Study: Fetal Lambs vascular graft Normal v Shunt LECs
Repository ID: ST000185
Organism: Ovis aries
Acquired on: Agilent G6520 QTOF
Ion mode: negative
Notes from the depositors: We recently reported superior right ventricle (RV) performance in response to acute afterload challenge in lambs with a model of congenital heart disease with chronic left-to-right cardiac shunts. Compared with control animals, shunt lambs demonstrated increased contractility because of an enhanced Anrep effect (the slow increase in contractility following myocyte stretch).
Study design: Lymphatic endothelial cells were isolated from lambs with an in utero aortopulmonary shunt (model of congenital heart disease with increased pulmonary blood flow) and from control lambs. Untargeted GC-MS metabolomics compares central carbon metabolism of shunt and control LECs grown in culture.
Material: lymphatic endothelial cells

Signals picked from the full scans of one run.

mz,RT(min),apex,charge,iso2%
592.775,17.03,5.0e3,-,-
608.750,17.09,7.1e3,-,-
336.886,17.13,1.1e4,-,-
472.818,17.18,9.5e3,-,-
334.862,17.21,5.1e3,-,-
488.792,17.24,1.0e4,-,-
570.794,17.28,8.1e3,-,-
624.724,17.28,5.7e3,-,-
216.928,17.29,4.4e4,-,-
668.766,17.31,4.8e3,-,-
434.862,17.33,6.5e3,-,-
706.726,17.39,5.3e3,-,-
214.892,17.41,8.5e3,-,-
198.917,17.43,1.9e4,-,-
234.904,17.43,5.3e3,-,-
586.768,17.44,1.1e4,-,-
314.903,17.46,2.0e4,-,-
352.860,17.46,1.8e4,-,-
174.946,17.49,1.6e4,-,-
602.742,17.53,5.0e3,-,-
368.833,17.54,1.0e4,-,-
334.868,17.56,6.9e3,-,-
254.909,17.58,6.6e3,-,-
548.812,17.59,9.5e3,-,-
564.786,17.61,8.6e3,-,-
450.836,17.63,1.6e4,-,-
466.810,17.63,1.2e4,-,-
428.853,17.63,7.7e3,-,-
194.946,17.64,3.7e4,-,-
236.898,17.64,1.2e4,1,8
232.902,17.66,3.8e4,-,-
96.969,17.66,1.4e4,-,-
684.744,17.66,7.1e3,-,-
176.936,17.68,2.9e4,-,-
330.878,17.68,2.7e4,-,-
165.019,17.88,2.9e4,1,-
611.144,17.88,1.2e4,1,-
121.029,17.89,4.2e4,1,-
362.050,17.91,2.1e4,1,3
220.892,18.01,5.5e3,-,-
116.025,18.11,5.7e3,-,-
129.019,18.13,4.9e3,-,-
191.020,18.14,1.3e5,1,-
197.039,18.14,3.5e4,-,-
111.009,18.14,1.2e4,1,-
228.972,18.14,5.6e3,1,-
235.001,18.14,5.4e3,-,-
220.890,18.34,6.3e3,-,-
174.940,18.39,4.7e3,-,-
579.025,18.44,1.1e4,1,7
138.941,18.64,4.8e3,-,-
204.913,18.81,8.4e3,-,-
402.993,18.98,1.1e4,-,-
441.039,19.06,9.0e3,-,-
426.021,19.08,3.5e4,1,4
448.002,19.08,7.2e3,1,6
380.001,19.74,5.8e3,-,-
358.017,19.76,1.0e4,1,11
320.061,19.78,5.3e4,1,3
302.051,19.78,3.5e4,1,3
342.043,19.78,2.0e4,1,4
240.051,19.78,9.0e3,-,-
364.025,19.78,4.7e3,-,-
442.016,19.91,4.6e3,1,-
188.939,20.29,5.6e3,-,-
505.986,20.69,1.6e4,1,5
527.966,20.69,6.4e3,1,9
122.967,20.94,4.7e3,-,-
232.923,24.01,7.5e3,-,-
175.043,24.44,7.0e3,-,-
136.936,24.44,5.8e3,-,-
154.947,24.59,2.0e4,-,-
172.957,24.69,2.3e4,-,-
119.036,24.73,2.7e4,-,-
172.966,24.83,3.0e4,-,-
121.035,24.84,8.9e3,-,-
165.028,24.84,6.3e3,-,-
136.944,24.84,5.9e3,-,-
263.035,25.89,6.0e3,-,-
121.029,26.32,8.7e3,-,-
232.924,26.39,1.0e4,-,-
165.018,26.39,6.8e3,1,-
292.890,26.54,5.9e3,1,-
194.939,26.62,4.9e3,-,-
172.957,26.66,3.1e4,-,-
154.947,26.66,2.7e4,-,-
136.936,26.69,7.9e3,-,-
249.018,26.76,5.5e3,-,-
116.962,26.87,4.8e3,-,-
265.147,26.99,1.4e4,1,6
248.973,27.04,2.9e4,-,-
249.016,30.36,6.1e3,-,-
249.011,31.22,6.8e3,-,-
249.015,31.77,6.3e3,-,-
248.974,32.04,1.6e4,-,-
249.016,32.24,6.3e3,1,-
248.973,33.42,1.6e4,-,-
248.972,33.59,1.5e4,-,-
248.972,34.02,1.6e4,-,-
249.015,34.54,6.6e3,-,-
